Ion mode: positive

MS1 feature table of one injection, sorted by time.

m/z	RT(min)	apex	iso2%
267.128	9.39	6.5e1	-
102.015	9.39	4.1e1	-
486.106	9.40	3.5e1	-
149.956	9.41	3.5e1	-
111.986	9.46	3.7e1	-
111.984	9.50	3.7e1	-
159.966	9.52	2.9e1	-
184.986	9.54	3.3e1	-
139.988	9.55	4.1e1	-
130.010	9.56	7.5e1	-
186.962	9.57	9.2e1	-
242.287	9.58	6.3e1	-
169.979	9.63	3.1e1	-
186.959	9.66	8.4e1	-
141.962	9.71	7.2e1	-
130.012	9.73	7.1e1	-
184.988	9.76	3.4e1	-
184.981	9.77	3.2e1	-
186.961	9.80	8.8e1	-
149.955	9.82	4.5e1	-
154.995	9.83	3.4e1	-
186.964	9.90	8.8e1	-
184.990	9.90	3.4e1	-
169.982	9.91	3.0e1	-
154.992	9.93	5.2e1	-
130.010	9.97	7.4e1	-
191.183	10.01	5.0e1	-
154.996	10.01	3.7e1	-
184.986	10.02	3.2e1	-
186.961	10.04	8.7e1	-
297.247	10.04	3.5e1	-
346.299	10.05	9.3e1	-
135.119	10.06	5.2e1	-
171.993	10.06	3.0e1	-
128.954	10.07	7.0e1	-
102.016	10.11	3.3e1	-
297.248	10.17	3.0e1	-
376.308	10.20	3.2e1	-
154.995	10.21	4.4e1	-
184.984	10.22	3.1e1	-
354.287	10.27	5.4e1	-
135.121	10.27	3.5e1	-
111.987	10.29	3.0e1	-
169.979	10.31	3.2e1	-
141.962	10.32	5.8e1	-
139.990	10.32	3.5e1	-
154.991	10.39	4.3e1	-
149.956	10.42	5.0e1	-
141.964	10.43	5.9e1	-
337.235	10.43	3.0e1	-
390.323	10.45	4.7e1	-
139.990	10.47	4.1e1	-
186.963	10.48	7.9e1	-
346.295	10.48	5.5e1	-
354.290	10.51	6.0e1	-
354.286	10.52	5.6e1	-
143.963	10.53	2.9e1	-
111.986	10.54	3.1e1	-
184.985	10.54	3.1e1	-
186.959	10.55	7.4e1	-
130.969	10.55	6.3e1	-
390.327	10.59	4.7e1	-
368.302	10.64	3.3e1	-
101.073	10.65	3.2e1	-
113.966	10.66	8.2e1	-
102.022	10.66	3.5e1	-
184.988	10.71	3.3e1	-
184.984	10.72	4.2e1	-
149.956	10.73	4.8e1	-
186.960	10.74	7.1e1	-
139.989	10.75	4.2e1	-
100.510	10.78	3.7e1	-
368.309	10.78	2.9e1	-
184.985	10.82	3.1e1	-
354.291	10.82	5.8e1	-
186.960	10.87	7.7e1	-
111.983	10.87	3.5e1	-
115.967	10.87	3.3e1	-
141.962	10.94	5.6e1	-
139.993	11.00	4.2e1	-
141.965	11.01	6.5e1	-
141.961	11.04	5.5e1	-
154.992	11.07	3.9e1	-
184.989	11.14	4.1e1	-
151.951	11.15	3.3e1	-
149.956	11.16	4.9e1	-
151.956	11.19	3.1e1	-
182.973	11.22	3.7e1	-
184.989	11.23	4.8e1	-
130.969	11.26	5.8e1	-
186.964	11.28	7.2e1	-
141.961	11.29	4.4e1	-
101.072	11.35	3.8e1	-
139.989	11.40	5.2e1	-
154.995	11.41	3.5e1	-
151.954	11.42	3.5e1	-
335.278	11.45	2.9e1	-
186.961	11.53	6.3e1	-
149.957	11.53	5.3e1	-
335.285	11.55	3.9e1	-
101.071	11.57	3.6e1	-
184.989	11.58	4.2e1	-
141.962	11.62	6.2e1	-
366.322	11.64	3.6e1	-
154.994	11.64	3.3e1	-
616.471	11.65	2.9e1	-
335.283	11.68	3.1e1	-
115.967	11.69	3.5e1	-
141.961	11.70	5.2e1	-
151.956	11.72	3.1e1	-
154.991	11.73	3.4e1	-
143.964	11.74	3.1e1	-
616.469	11.77	3.1e1	-
149.958	11.78	4.5e1	-
149.955	11.79	5.0e1	-
542.436	11.82	3.4e1	-
572.445	11.83	5.8e1	-
616.461	11.84	3.4e1	-
110.020	11.85	5.9e1	-
128.952	11.86	3.4e1	-
484.390	11.90	1.1e2	-
139.991	11.90	6.2e1	-
529.421	11.90	3.9e1	-
379.314	11.91	5.2e1	-
151.954	11.91	3.3e1	-
396.340	11.91	4.8e1	-
542.428	11.91	3.8e1	-
154.995	11.91	3.3e1	-
485.386	11.91	3.2e1	-
143.963	11.92	3.2e1	-
484.384	11.95	1.2e2	-
616.467	11.95	4.7e1	-
141.985	11.95	3.0e1	-
154.986	11.97	3.4e1	-
184.989	11.99	5.9e1	-
423.337	11.99	3.6e1	-
586.464	11.99	3.2e1	-
130.968	12.00	3.1e1	-
441.363	12.01	3.2e1	-
528.418	12.02	1.0e2	-
186.964	12.02	5.7e1	-
112.519	12.02	3.0e1	-
277.184	12.02	3.4e1	-
379.313	12.03	4.9e1	-
128.956	12.04	3.4e1	-
149.957	12.06	5.0e1	-
182.968	12.06	4.4e1	-
141.967	12.07	6.5e1	-
335.282	12.08	6.3e1	-
542.433	12.08	5.0e1	-
158.007	12.11	6.4e1	-
396.334	12.12	6.4e1	-
335.288	12.13	6.4e1	-
441.363	12.13	4.1e1	-
101.072	12.13	3.8e1	-
140.994	12.13	3.6e1	-
586.454	12.13	3.4e1	-
660.502	12.13	3.3e1	-
151.954	12.14	3.4e1	-
410.351	12.16	6.6e1	-
467.360	12.18	3.3e1	-
498.404	12.19	6.8e1	-
335.281	12.19	6.6e1	-
485.398	12.19	5.2e1	-
511.394	12.19	2.9e1	-
445.317	12.21	3.8e1	-
572.444	12.22	9.2e1	-
396.337	12.22	8.1e1	-
115.967	12.23	3.6e1	-
154.993	12.24	3.2e1	-
410.354	12.24	7.7e1	-
441.371	12.24	4.2e1	-
401.290	12.24	3.9e1	-
454.378	12.25	8.4e1	-
379.308	12.25	6.7e1	-
184.990	12.25	5.6e1	-
186.961	12.25	4.6e1	-
223.992	12.25	2.9e1	-
366.326	12.26	5.9e1	-
380.336	12.28	5.1e1	-
423.340	12.28	5.0e1	-
542.431	12.28	4.1e1	-
467.364	12.28	3.0e1	-
380.327	12.29	5.1e1	-
616.472	12.29	3.7e1	-
423.334	12.30	4.9e1	-
424.361	12.30	3.7e1	-
335.283	12.30	6.5e1	-
401.285	12.32	4.1e1	-
128.955	12.34	3.1e1	-
141.989	12.34	3.0e1	-
182.970	12.35	5.7e1	-
512.417	12.35	3.4e1	-
277.184	12.38	3.7e1	-
498.408	12.39	4.6e1	-
143.964	12.40	3.8e1	-
484.394	12.42	7.2e1	-
556.447	12.42	4.2e1	-
184.986	12.43	6.8e1	-
158.005	12.44	7.8e1	-
279.166	12.44	4.4e1	-
113.017	12.46	3.1e1	-
279.161	12.47	4.2e1	-
380.331	12.47	3.8e1	-
153.956	12.47	3.6e1	-
556.443	12.48	4.1e1	-
149.957	12.49	5.2e1	-
468.379	12.50	3.0e1	-
115.965	12.51	3.6e1	-
440.365	12.52	6.1e1	-
600.478	12.52	5.1e1	-
186.966	12.52	5.6e1	-
410.351	12.52	4.6e1	-
205.085	12.52	3.3e1	-
335.281	12.53	4.1e1	-
184.990	12.54	6.6e1	-
484.390	12.55	7.0e1	-
512.424	12.57	4.7e1	-
154.983	12.57	3.7e1	-
139.990	12.60	7.5e1	-
182.969	12.60	6.2e1	-
150.030	12.61	3.1e1	-
528.419	12.63	5.2e1	-
410.355	12.64	4.5e1	-
151.953	12.64	3.5e1	-
279.165	12.65	4.6e1	-
186.970	12.66	5.2e1	-
382.346	12.68	2.9e1	-
556.445	12.68	4.7e1	-
512.420	12.69	5.2e1	-
141.987	12.69	3.8e1	-
424.373	12.69	2.9e1	-
379.312	12.71	3.0e1	-
279.166	12.73	5.8e1	-
149.953	12.74	5.5e1	-
424.359	12.74	3.2e1	-
440.359	12.76	4.7e1	-
301.146	12.76	3.1e1	-
182.961	12.78	5.0e1	-
410.355	12.79	5.0e1	-
113.017	12.79	3.1e1	-
279.165	12.80	4.6e1	-
141.959	12.80	4.3e1	-
498.407	12.80	3.3e1	-
151.955	12.85	3.0e1	-
113.018	12.86	3.2e1	-
115.967	12.88	4.4e1	-
140.998	12.88	3.8e1	-
572.449	12.88	3.5e1	-
424.365	12.90	4.3e1	-
130.011	12.90	3.9e1	-
454.381	12.90	4.3e1	-
141.985	12.90	3.9e1	-
165.991	12.90	3.2e1	-
410.362	12.91	4.8e1	-
512.420	12.91	4.7e1	-
153.956	12.94	3.9e1	-
468.397	12.95	4.2e1	-
498.397	12.95	3.1e1	-
182.969	12.96	6.6e1	-
149.956	12.97	6.4e1	-
186.976	12.97	5.9e1	-
410.354	12.97	4.7e1	-
113.018	12.98	3.8e1	-
140.997	12.98	3.8e1	-
498.409	12.98	3.3e1	-
165.988	12.98	3.1e1	-
112.517	12.98	3.1e1	-
379.312	12.98	2.9e1	-
380.337	12.99	3.3e1	-
468.389	13.01	4.7e1	-
223.992	13.02	4.0e1	-
394.351	13.02	3.7e1	-
498.402	13.02	3.1e1	-
440.362	13.04	5.3e1	-
335.285	13.04	3.8e1	-
600.464	13.04	3.3e1	-
182.965	13.07	6.0e1	-
424.370	13.07	4.6e1	-
137.967	13.07	3.1e1	-
141.002	13.10	3.6e1	-
408.361	13.11	4.2e1	-
570.458	13.12	3.6e1	-
335.276	13.12	3.4e1	-
454.382	13.13	3.6e1	-
165.991	13.13	3.3e1	-
394.350	13.13	3.1e1	-
102.509	13.14	5.6e1	-
422.381	13.16	4.1e1	-
366.325	13.17	3.6e1	-
658.515	13.18	3.1e1	-
154.972	13.19	4.5e1	-
101.073	13.20	4.4e1	-
182.962	13.21	7.4e1	-
454.376	13.21	3.7e1	-
158.966	13.22	5.7e1	-
151.955	13.22	3.5e1	-
614.494	13.23	3.7e1	-
572.450	13.23	3.3e1	-
141.987	13.26	4.6e1	-
379.310	13.26	3.3e1	-
512.416	13.27	4.1e1	-
570.457	13.28	4.3e1	-
526.432	13.32	4.3e1	-
379.304	13.33	3.0e1	-
396.346	13.34	5.4e1	-
141.961	13.34	5.2e1	-
103.508	13.34	3.3e1	-
658.522	13.34	3.2e1	-
184.988	13.35	1.1e2	-
422.374	13.35	3.9e1	-
149.956	13.36	6.4e1	-
113.966	13.36	3.7e1	-
186.976	13.37	5.9e1	-
403.241	13.38	4.7e1	-
572.447	13.38	3.2e1	-
440.367	13.39	6.0e1	-
156.991	13.39	3.2e1	-
182.967	13.39	7.8e1	-
165.987	13.39	3.9e1	-
498.397	13.39	3.1e1	-
394.343	13.41	3.5e1	-
130.011	13.41	3.1e1	-
151.954	13.42	3.6e1	-
468.389	13.44	3.5e1	-
440.359	13.45	4.7e1	-
335.282	13.45	3.8e1	-
410.363	13.45	5.8e1	-
528.428	13.45	3.9e1	-
482.403	13.48	4.6e1	-
570.461	13.49	5.2e1	-
154.972	13.49	4.7e1	-
434.384	13.50	4.1e1	-
408.370	13.50	2.9e1	-
158.967	13.50	4.9e1	-
380.331	13.50	3.1e1	-
115.967	13.51	4.3e1	-
139.990	13.52	1.2e2	-
424.382	13.52	5.9e1	-
141.960	13.52	4.4e1	-
658.516	13.52	4.0e1	-
746.564	13.53	4.2e1	-
791.599	13.53	3.1e1	-
186.983	13.54	5.6e1	-
394.346	13.54	2.9e1	-
410.368	13.55	7.7e1	-
140.998	13.55	5.4e1	-
436.392	13.55	3.7e1	-
702.539	13.56	5.1e1	-
396.352	13.56	5.0e1	-
454.380	13.56	3.8e1	-
424.380	13.57	5.3e1	-
498.398	13.57	3.2e1	-
408.368	13.59	3.5e1	-
158.003	13.60	3.8e1	-
422.382	13.61	4.5e1	-
153.957	13.61	4.0e1	-
141.988	13.61	5.1e1	-
572.447	13.61	4.1e1	-
498.408	13.62	3.7e1	-
102.129	13.62	3.1e1	-
396.347	13.63	4.5e1	-
182.965	13.64	1.1e2	-
329.163	13.64	7.5e1	-
186.985	13.64	5.2e1	-
141.990	13.64	4.1e1	-
458.173	13.64	3.3e1	-
424.388	13.65	6.5e1	-
448.396	13.65	3.3e1	-
158.003	13.66	4.4e1	-
412.396	13.66	3.2e1	-
103.508	13.66	3.0e1	-
528.414	13.67	5.5e1	-
434.376	13.67	3.4e1	-
747.581	13.67	3.3e1	-
243.885	13.67	3.2e1	-
658.515	13.68	6.9e1	-
410.364	13.70	6.6e1	-
570.466	13.70	5.7e1	-
422.380	13.70	3.9e1	-
450.413	13.70	3.1e1	-
423.357	13.70	3.1e1	-
149.027	13.71	3.6e1	-
141.960	13.72	4.3e1	-
153.955	13.72	3.8e1	-
335.275	13.72	3.4e1	-
141.987	13.73	4.8e1	-
454.389	13.73	4.7e1	-
528.424	13.74	6.0e1	-
556.442	13.74	4.4e1	-
156.994	13.74	3.1e1	-
438.396	13.75	5.9e1	-
158.005	13.75	3.6e1	-
437.398	13.75	2.9e1	-
614.491	13.76	7.5e1	-
644.504	13.76	3.5e1	-
878.653	13.77	3.6e1	-
423.362	13.77	3.6e1	-
454.375	13.78	4.9e1	-
151.956	13.78	3.3e1	-
